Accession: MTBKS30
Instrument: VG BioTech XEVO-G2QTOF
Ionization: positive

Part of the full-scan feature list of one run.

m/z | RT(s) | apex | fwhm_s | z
379.669 | 318 | 8.6e2 | 3 | -
371.166 | 318 | 1.7e3 | 3 | -
567.225 | 321 | 8.3e2 | 3 | -
583.222 | 322 | 2.9e3 | 3 | -
794.365 | 322 | 1.5e3 | 1 | -
719.319 | 322 | 9.2e2 | 1 | -
737.332 | 322 | 1.4e4 | 3 | -
551.241 | 322 | 1.3e3 | 3 | -
738.335 | 322 | 5.6e3 | 3 | 1
584.226 | 322 | 1.0e3 | 2 | -
169.086 | 323 | 5.3e3 | 4 | 1
584.220 | 323 | 8.7e2 | 2 | -
767.385 | 325 | 1.2e3 | 1 | -
784.408 | 325 | 9.4e2 | 1 | -
707.361 | 325 | 1.5e3 | 2 | -
738.325 | 325 | 8.8e2 | 1 | -
441.300 | 325 | 3.7e3 | 3 | -
767.382 | 326 | 1.7e3 | 2 | 1
442.308 | 326 | 8.8e2 | 1 | 1
767.401 | 326 | 8.0e2 | 1 | -
784.413 | 326 | 8.9e2 | 1 | -
423.288 | 326 | 1.2e3 | 3 | 1
796.367 | 329 | 8.0e2 | 2 | -
593.298 | 329 | 8.4e2 | 3 | -
592.294 | 329 | 2.3e3 | 3 | -
574.281 | 330 | 9.2e2 | 2 | 1
533.220 | 330 | 1.8e3 | 3 | -
407.258 | 330 | 2.6e3 | 3 | 1
551.231 | 330 | 9.3e2 | 3 | -
409.173 | 330 | 7.9e2 | 1 | -
547.202 | 331 | 1.1e3 | 2 | -
547.201 | 334 | 1.7e3 | 5 | 1
170.089 | 335 | 3.3e3 | 4 | 1
565.211 | 335 | 2.5e3 | 4 | -
504.268 | 335 | 2.1e3 | 4 | -
1201.456 | 335 | 1.1e4 | 3 | 1
1183.445 | 335 | 9.1e2 | 3 | 1
566.222 | 335 | 8.9e2 | 2 | -
449.233 | 335 | 1.8e3 | 4 | -
583.222 | 335 | 2.1e4 | 4 | 1
485.254 | 335 | 6.4e3 | 4 | 1
467.242 | 335 | 2.5e3 | 4 | -
125.096 | 335 | 5.2e3 | 4 | -
1103.477 | 335 | 8.7e2 | 2 | -
169.086 | 335 | 2.9e4 | 5 | -
123.080 | 335 | 4.1e3 | 5 | -
1121.501 | 335 | 2.4e3 | 3 | 1
397.132 | 335 | 1.2e3 | 4 | -
1085.482 | 335 | 9.5e2 | 3 | 1
566.214 | 335 | 9.0e2 | 4 | 1
503.265 | 336 | 7.4e3 | 4 | -
547.190 | 336 | 8.7e2 | 1 | -
1202.475 | 338 | 8.0e2 | 0 | 1
721.337 | 340 | 8.8e2 | 1 | 1
594.306 | 341 | 8.4e2 | 3 | -
486.262 | 342 | 9.6e2 | 3 | -
158.961 | 342 | 1.2e3 | 12 | -
1005.523 | 342 | 1.9e3 | 3 | -
520.291 | 342 | 1.8e3 | 4 | -
485.254 | 343 | 3.8e3 | 3 | -
541.225 | 343 | 8.4e2 | 3 | -
1006.525 | 343 | 1.2e3 | 2 | 1
299.165 | 343 | 8.5e2 | 3 | 1
486.252 | 343 | 1.0e3 | 2 | -
433.332 | 343 | 1.4e3 | 3 | -
469.260 | 345 | 1.1e3 | 2 | -
567.230 | 345 | 1.2e3 | 3 | -
469.260 | 346 | 1.1e3 | 3 | -
111.020 | 346 | 1.3e3 | 11 | -
569.235 | 350 | 1.2e3 | 1 | -
1091.496 | 350 | 8.1e2 | 1 | -
1171.448 | 351 | 2.3e3 | 1 | -
570.224 | 351 | 8.7e2 | 1 | 1
1035.496 | 351 | 1.0e3 | 1 | -
1153.457 | 351 | 9.2e2 | 1 | -
1072.492 | 351 | 2.3e3 | 1 | -
1055.504 | 351 | 7.9e2 | 1 | -
1053.488 | 352 | 3.4e3 | 5 | -
126.099 | 352 | 7.9e2 | 5 | -
531.206 | 352 | 9.4e3 | 4 | 1
735.302 | 352 | 8.0e2 | 2 | 1
550.220 | 352 | 1.8e3 | 4 | -
1172.445 | 352 | 1.2e3 | 1 | -
1135.471 | 352 | 8.0e2 | 1 | -
1072.502 | 352 | 3.3e3 | 3 | -
451.249 | 352 | 3.4e3 | 4 | 1
1017.471 | 352 | 1.0e3 | 1 | -
513.190 | 352 | 9.3e2 | 1 | -
533.210 | 352 | 9.1e2 | 4 | -
1089.510 | 352 | 8.1e3 | 5 | -
1172.475 | 352 | 3.0e3 | 3 | 1
1169.467 | 353 | 2.6e4 | 5 | 1
125.096 | 353 | 7.9e3 | 6 | -
1071.499 | 353 | 5.8e3 | 4 | -
1151.456 | 353 | 3.4e3 | 4 | 1
301.180 | 353 | 1.1e3 | 4 | 1
1055.501 | 353 | 9.8e2 | 2 | -
567.227 | 353 | 5.2e4 | 6 | 1
549.217 | 353 | 5.3e3 | 5 | -
170.089 | 353 | 5.0e3 | 6 | -
433.238 | 353 | 2.5e3 | 4 | -
1133.447 | 353 | 2.7e3 | 4 | 1
1073.504 | 353 | 1.7e3 | 4 | -
283.170 | 353 | 1.3e3 | 5 | -
1171.470 | 353 | 8.5e3 | 4 | -
469.259 | 353 | 6.6e3 | 5 | 1
487.270 | 353 | 3.2e3 | 5 | 1
1035.477 | 353 | 2.4e3 | 4 | 1
1054.492 | 353 | 2.1e3 | 4 | -
1134.467 | 353 | 9.1e2 | 1 | -
123.080 | 353 | 6.3e3 | 6 | -
569.229 | 353 | 6.2e3 | 5 | 1
1090.513 | 353 | 5.3e3 | 4 | -
381.137 | 353 | 3.5e3 | 5 | 1
415.227 | 353 | 1.5e3 | 3 | -
602.265 | 353 | 1.2e3 | 6 | -
1153.461 | 353 | 1.1e3 | 4 | -
1017.457 | 353 | 9.8e2 | 3 | 1
735.308 | 353 | 9.3e2 | 4 | 1
169.086 | 353 | 4.3e4 | 7 | -
1055.485 | 353 | 9.1e2 | 2 | 1
1172.470 | 353 | 2.7e3 | 2 | -
623.196 | 353 | 9.6e2 | 2 | -
488.276 | 353 | 8.9e2 | 2 | -
1091.513 | 354 | 2.1e3 | 5 | -
1035.496 | 354 | 1.1e3 | 2 | -
415.225 | 354 | 9.8e2 | 1 | -
570.224 | 355 | 8.2e2 | 1 | -
1134.453 | 355 | 8.7e2 | 2 | -
1172.450 | 355 | 1.0e3 | 1 | -
1073.497 | 355 | 8.2e2 | 1 | -
1090.500 | 356 | 1.6e3 | 1 | -
470.266 | 356 | 7.9e2 | 0 | -
451.244 | 356 | 8.3e2 | 2 | -
485.253 | 362 | 1.3e3 | 3 | 1
158.961 | 369 | 1.2e3 | 25 | -
567.225 | 371 | 8.1e2 | 4 | 1
226.181 | 371 | 1.9e3 | 2 | -
569.245 | 371 | 8.5e2 | 3 | -
171.101 | 371 | 3.2e3 | 3 | 1
226.180 | 371 | 1.7e3 | 2 | -
569.241 | 371 | 1.0e3 | 2 | 1
169.086 | 376 | 7.7e3 | 4 | 1
551.232 | 376 | 2.6e3 | 4 | -
125.096 | 376 | 1.3e3 | 3 | -
471.273 | 376 | 1.2e3 | 4 | -
123.080 | 376 | 1.1e3 | 3 | 1
435.255 | 376 | 8.8e2 | 3 | 1
515.211 | 385 | 1.5e3 | 3 | -
435.255 | 392 | 1.5e3 | 2 | 1
158.961 | 392 | 9.7e2 | 19 | -
171.102 | 392 | 1.7e3 | 3 | -
551.234 | 400 | 7.9e2 | 3 | -
423.288 | 403 | 1.5e3 | 3 | 1
689.353 | 403 | 7.9e2 | 2 | -
228.196 | 413 | 9.2e2 | 7 | -
284.107 | 413 | 9.4e2 | 4 | -
1013.493 | 413 | 9.5e2 | 1 | -
304.115 | 413 | 9.4e2 | 1 | -
433.237 | 413 | 3.3e3 | 4 | -
525.225 | 413 | 3.1e3 | 5 | 1
995.515 | 413 | 1.1e3 | 2 | -
170.089 | 413 | 1.9e3 | 3 | -
469.258 | 414 | 2.5e4 | 4 | 1
283.169 | 414 | 1.1e4 | 4 | -
265.159 | 414 | 3.4e3 | 3 | -
123.080 | 414 | 2.4e3 | 3 | -
758.363 | 414 | 1.2e3 | 2 | -
434.240 | 414 | 1.1e3 | 3 | -
452.250 | 414 | 9.6e2 | 2 | -
1011.485 | 414 | 5.4e3 | 4 | -
125.096 | 414 | 2.8e3 | 4 | 1
1002.496 | 414 | 8.7e2 | 1 | -
973.529 | 414 | 3.0e4 | 3 | 1
169.086 | 414 | 1.5e4 | 4 | -
302.183 | 414 | 1.8e3 | 3 | -
451.248 | 414 | 3.2e3 | 4 | -
1012.490 | 414 | 3.1e3 | 4 | 1
284.173 | 414 | 2.2e3 | 3 | -
532.326 | 414 | 1.8e3 | 5 | -
758.861 | 414 | 1.2e3 | 2 | 2
304.119 | 414 | 1.1e3 | 2 | -
301.180 | 414 | 7.1e3 | 4 | -
976.545 | 414 | 1.1e3 | 2 | -
504.295 | 414 | 2.9e3 | 5 | 1
471.264 | 414 | 1.4e3 | 4 | -
937.512 | 414 | 8.5e2 | 1 | 1
283.606 | 415 | 2.3e3 | 4 | -
515.231 | 415 | 1.2e3 | 2 | -
284.603 | 415 | 1.1e3 | 4 | 2
1012.479 | 415 | 2.2e3 | 1 | 1
451.245 | 433 | 1.1e3 | 1 | -
507.212 | 433 | 1.1e3 | 4 | -
514.315 | 434 | 1.0e3 | 3 | 1
451.246 | 434 | 1.6e3 | 1 | -
433.236 | 434 | 3.1e3 | 3 | 1
486.283 | 434 | 9.0e2 | 3 | -
451.248 | 435 | 1.4e3 | 1 | 1
435.254 | 443 | 1.4e3 | 1 | -
435.251 | 443 | 1.5e3 | 2 | -
177.055 | 447 | 2.9e3 | 4 | -
149.023 | 447 | 2.6e3 | 4 | -
242.286 | 449 | 8.8e2 | 2 | -
242.285 | 450 | 9.4e2 | 3 | -
209.060 | 458 | 9.6e2 | 4 | 1
172.170 | 462 | 8.8e2 | 3 | -
285.186 | 477 | 1.0e3 | 2 | -
169.086 | 478 | 1.3e3 | 3 | -
453.263 | 478 | 1.0e3 | 3 | -
184.985 | 522 | 8.6e2 | 6 | -
184.986 | 533 | 7.9e2 | 8 | -
90.505 | 541 | 8.2e2 | 1 | -
520.340 | 546 | 1.5e3 | 1 | 1
520.338 | 547 | 1.8e3 | 2 | -
520.341 | 559 | 9.1e2 | 3 | -
184.985 | 587 | 8.7e2 | 7 | -
184.985 | 596 | 9.4e2 | 9 | 1
184.985 | 604 | 1.2e3 | 13 | -
149.023 | 606 | 1.5e3 | 4 | -
283.264 | 616 | 8.2e2 | 3 | -
184.985 | 643 | 1.1e3 | 9 | -
184.986 | 644 | 9.5e2 | 3 | 1
111.020 | 644 | 5.2e3 | 113 | -
112.018 | 645 | 2.5e3 | 64 | -
283.261 | 649 | 1.2e3 | 1 | -
249.258 | 654 | 9.0e2 | 4 | -
267.268 | 656 | 7.0e3 | 7 | 1
377.326 | 656 | 1.1e3 | 4 | -
142.123 | 656 | 1.0e3 | 3 | -
171.148 | 657 | 8.1e2 | 2 | -
284.266 | 658 | 1.5e3 | 4 | -
283.263 | 658 | 6.1e3 | 8 | -
284.269 | 659 | 9.2e2 | 1 | -
149.023 | 660 | 1.1e3 | 11 | -
338.342 | 662 | 6.3e3 | 4 | 1
281.248 | 663 | 1.8e3 | 11 | -
171.147 | 663 | 7.9e2 | 5 | -
85.076 | 664 | 1.4e3 | 27 | -
256.264 | 664 | 5.4e3 | 2 | 1
270.280 | 664 | 3.0e3 | 3 | -
149.931 | 666 | 3.5e3 | 84 | -
620.261 | 666 | 9.2e2 | 2 | -
621.272 | 666 | 1.8e3 | 2 | -
283.262 | 666 | 1.3e3 | 1 | -
171.149 | 666 | 9.1e2 | 8 | -
188.958 | 667 | 4.4e3 | 109 | 1
147.931 | 667 | 3.8e3 | 110 | -
282.279 | 667 | 1.2e4 | 2 | -
240.158 | 667 | 9.0e2 | 2 | -
240.160 | 667 | 1.0e3 | 11 | -
101.071 | 668 | 2.9e3 | 35 | -
225.165 | 668 | 9.6e2 | 1 | -
283.268 | 669 | 9.8e2 | 2 | -
225.168 | 669 | 1.1e3 | 9 | -
190.958 | 670 | 4.3e3 | 108 | -
593.278 | 671 | 1.9e3 | 2 | 1
271.275 | 671 | 4.7e3 | 3 | -
594.277 | 671 | 8.0e2 | 1 | 1
272.277 | 672 | 9.0e2 | 1 | -
225.166 | 672 | 1.3e3 | 1 | -
224.165 | 673 | 6.6e3 | 34 | -
225.171 | 674 | 8.5e2 | 1 | -
144.982 | 675 | 1.5e3 | 21 | -
225.169 | 677 | 1.3e3 | 2 | -
338.342 | 677 | 4.5e3 | 4 | -
422.306 | 678 | 1.5e3 | 4 | -
384.347 | 678 | 1.6e3 | 3 | -
339.345 | 678 | 9.7e2 | 1 | 1
422.302 | 679 | 1.4e3 | 1 | -
240.160 | 680 | 8.9e2 | 5 | -
225.168 | 680 | 1.0e3 | 3 | -
225.168 | 681 | 1.0e3 | 7 | -
158.117 | 681 | 9.6e2 | 11 | -
128.107 | 682 | 1.4e3 | 20 | -
240.160 | 682 | 9.4e2 | 3 | -
142.123 | 682 | 3.5e3 | 39 | -
607.293 | 684 | 4.6e3 | 2 | -
606.288 | 684 | 1.2e3 | 1 | -
608.297 | 684 | 1.6e3 | 3 | -
245.114 | 688 | 8.5e2 | 1 | -
310.310 | 688 | 1.5e3 | 3 | -
284.295 | 688 | 1.1e3 | 2 | -
124.087 | 689 | 7.9e2 | 12 | -
281.296 | 689 | 3.0e3 | 4 | 1
391.285 | 689 | 4.3e3 | 3 | 1
429.241 | 690 | 3.3e3 | 4 | 1
149.023 | 690 | 1.6e3 | 3 | 1
336.327 | 690 | 8.2e2 | 1 | -
941.620 | 691 | 1.1e3 | 5 | -
897.608 | 691 | 1.3e3 | 3 | 1
853.569 | 692 | 1.2e3 | 4 | -
897.593 | 692 | 1.4e3 | 5 | -
721.493 | 692 | 1.3e3 | 2 | 1
809.541 | 692 | 1.4e3 | 2 | -
677.466 | 693 | 1.3e3 | 1 | -
633.441 | 693 | 1.3e3 | 1 | -
721.488 | 693 | 1.6e3 | 6 | 1
677.462 | 693 | 1.6e3 | 3 | -
281.298 | 693 | 9.9e2 | 1 | -
853.560 | 694 | 1.1e3 | 4 | -
765.517 | 694 | 1.8e3 | 4 | 1
809.543 | 694 | 1.3e3 | 4 | -
281.296 | 694 | 9.5e2 | 3 | -
721.493 | 695 | 2.0e3 | 1 | -
633.435 | 695 | 1.8e3 | 3 | 1
589.409 | 695 | 1.5e3 | 5 | -
786.464 | 695 | 1.2e3 | 3 | 1
677.471 | 695 | 1.4e3 | 3 | -
545.383 | 695 | 1.4e3 | 4 | -
501.356 | 696 | 1.2e3 | 3 | -
457.331 | 696 | 9.9e2 | 3 | -
785.465 | 696 | 2.7e3 | 4 | -
853.570 | 696 | 1.1e3 | 2 | -
413.305 | 697 | 8.2e2 | 1 | -
677.461 | 698 | 1.1e3 | 1 | 1
501.352 | 698 | 8.1e2 | 1 | -
245.118 | 702 | 8.0e2 | 1 | -
457.270 | 702 | 8.5e2 | 4 | -
128.107 | 703 | 8.0e2 | 12 | -
457.276 | 703 | 9.3e2 | 2 | -
245.115 | 705 | 8.0e2 | 3 | -
85.076 | 709 | 1.3e3 | 23 | -
814.496 | 710 | 8.2e2 | 3 | -
813.494 | 711 | 2.0e3 | 4 | -
85.076 | 712 | 1.2e3 | 5 | -
338.342 | 713 | 2.7e4 | 3 | 1
339.348 | 716 | 1.2e3 | 1 | -
881.593 | 718 | 1.1e3 | 5 | 1
837.571 | 718 | 1.0e3 | 7 | 1
705.493 | 720 | 8.9e2 | 3 | -
427.377 | 726 | 1.3e3 | 3 | -
465.335 | 726 | 2.6e3 | 5 | -
465.333 | 731 | 1.7e3 | 2 | -
182.986 | 741 | 1.1e3 | 11 | -
558.097 | 747 | 8.7e2 | 3 | -
536.171 | 747 | 8.0e2 | 0 | -
245.116 | 747 | 8.0e2 | 5 | -
557.098 | 747 | 1.4e3 | 5 | -
85.076 | 750 | 1.3e3 | 16 | -
557.094 | 751 | 9.3e2 | 1 | -
146.981 | 754 | 9.0e2 | 4 | -
225.169 | 756 | 7.9e2 | 6 | -
144.982 | 756 | 2.1e3 | 5 | -
102.128 | 756 | 1.7e3 | 6 | -
153.138 | 757 | 1.0e3 | 5 | -
128.107 | 761 | 1.3e3 | 7 | -
124.087 | 763 | 9.4e2 | 6 | -
182.985 | 765 | 1.6e3 | 19 | -
251.139 | 766 | 1.3e3 | 1 | -
284.912 | 766 | 1.1e3 | 1 | 1
184.986 | 767 | 5.9e4 | 1 | 1
140.996 | 767 | 1.6e4 | 1 | -
139.988 | 767 | 1.4e4 | 1 | -
143.959 | 767 | 7.0e3 | 0 | -
142.991 | 767 | 5.9e3 | 1 | -
141.983 | 767 | 5.7e3 | 1 | -
365.112 | 767 | 5.1e3 | 1 | -
151.035 | 767 | 4.9e3 | 1 | 1
142.123 | 767 | 4.6e3 | 5 | 1
188.979 | 767 | 3.4e3 | 1 | -
145.954 | 767 | 2.5e3 | 1 | 1
178.991 | 767 | 1.2e3 | 2 | -
110.009 | 767 | 1.2e3 | 1 | -
158.118 | 767 | 1.1e3 | 1 | -
128.108 | 767 | 1.1e3 | 1 | -
144.988 | 767 | 9.3e2 | 0 | -
433.144 | 767 | 9.0e2 | 1 | -
381.080 | 767 | 1.6e4 | 1 | 1
90.506 | 767 | 6.7e3 | 1 | -
106.086 | 767 | 3.4e3 | 1 | -
176.092 | 767 | 2.5e3 | 1 | -
91.504 | 767 | 2.5e3 | 1 | -
160.097 | 767 | 2.0e3 | 1 | -
441.122 | 767 | 9.7e2 | 1 | -
411.101 | 767 | 8.2e2 | 1 | -
223.989 | 767 | 6.8e3 | 2 | 1
110.020 | 767 | 4.4e3 | 1 | -
182.985 | 767 | 3.5e3 | 1 | -
89.507 | 767 | 1.5e3 | 0 | -
141.959 | 767 | 1.4e3 | 1 | -
109.521 | 767 | 8.7e2 | 2 | -
137.964 | 767 | 8.4e2 | 1 | -
163.039 | 767 | 8.3e2 | 2 | -
182.962 | 767 | 3.7e3 | 2 | 1
220.539 | 767 | 1.0e3 | 1 | -
354.933 | 767 | 1.4e3 | 1 | -
313.907 | 767 | 1.3e3 | 1 | 1
225.199 | 767 | 8.1e2 | 1 | -
343.925 | 767 | 9.5e2 | 1 | -
94.045 | 768 | 1.8e3 | 2 | -
445.052 | 768 | 1.6e3 | 1 | -
148.060 | 768 | 1.0e3 | 2 | -
302.900 | 768 | 9.8e2 | 1 | -
147.076 | 768 | 8.6e2 | 2 | -
131.533 | 768 | 1.7e3 | 2 | -
130.050 | 768 | 1.7e3 | 3 | -
158.986 | 768 | 9.3e2 | 2 | 1
291.890 | 768 | 1.8e3 | 1 | -
181.989 | 768 | 1.6e3 | 2 | -
90.506 | 768 | 8.3e3 | 2 | -
